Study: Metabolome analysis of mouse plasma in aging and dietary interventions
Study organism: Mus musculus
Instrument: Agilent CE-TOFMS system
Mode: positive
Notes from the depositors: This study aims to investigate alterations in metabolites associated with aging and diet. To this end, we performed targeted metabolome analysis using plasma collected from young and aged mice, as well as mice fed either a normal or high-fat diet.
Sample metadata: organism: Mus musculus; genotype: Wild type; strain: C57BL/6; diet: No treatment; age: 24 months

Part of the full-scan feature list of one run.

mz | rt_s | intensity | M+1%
297.245 | 2262 | 2.6e3 | -
297.239 | 2262 | 2.7e3 | -
93.085 | 2264 | 7.1e3 | -
65.874 | 2265 | 1.0e4 | -
179.030 | 2266 | 3.3e3 | -
64.019 | 2266 | 2.7e3 | -
65.986 | 2268 | 9.1e3 | -
165.015 | 2268 | 2.4e3 | -
68.017 | 2269 | 3.9e3 | -
457.289 | 2269 | 3.1e3 | -
87.081 | 2269 | 2.4e3 | -
311.260 | 2270 | 4.2e3 | -
101.009 | 2270 | 2.7e3 | -
195.033 | 2270 | 2.3e3 | -
129.033 | 2272 | 9.3e3 | -
65.818 | 2274 | 1.2e4 | -
67.432 | 2274 | 2.3e3 | -
457.344 | 2275 | 3.4e3 | -
487.358 | 2275 | 3.2e3 | -
182.038 | 2275 | 2.6e3 | -
68.018 | 2276 | 4.2e3 | -
64.984 | 2276 | 2.7e3 | -
297.238 | 2276 | 2.7e3 | -
129.029 | 2278 | 1.1e4 | -
311.254 | 2278 | 4.8e3 | -
116.986 | 2278 | 3.9e3 | -
83.149 | 2279 | 2.6e3 | -
66.809 | 2280 | 3.6e3 | -
66.860 | 2281 | 3.7e3 | -
413.323 | 2282 | 3.6e3 | -
66.917 | 2282 | 3.5e3 | -
125.039 | 2282 | 2.8e3 | -
129.033 | 2283 | 9.8e3 | -
267.228 | 2284 | 2.4e3 | -
101.012 | 2284 | 2.8e3 | -
75.045 | 2284 | 2.7e3 | -
97.173 | 2285 | 3.6e3 | -
425.219 | 2286 | 6.7e3 | -
55.037 | 2286 | 1.0e4 | -
457.352 | 2286 | 2.8e3 | -
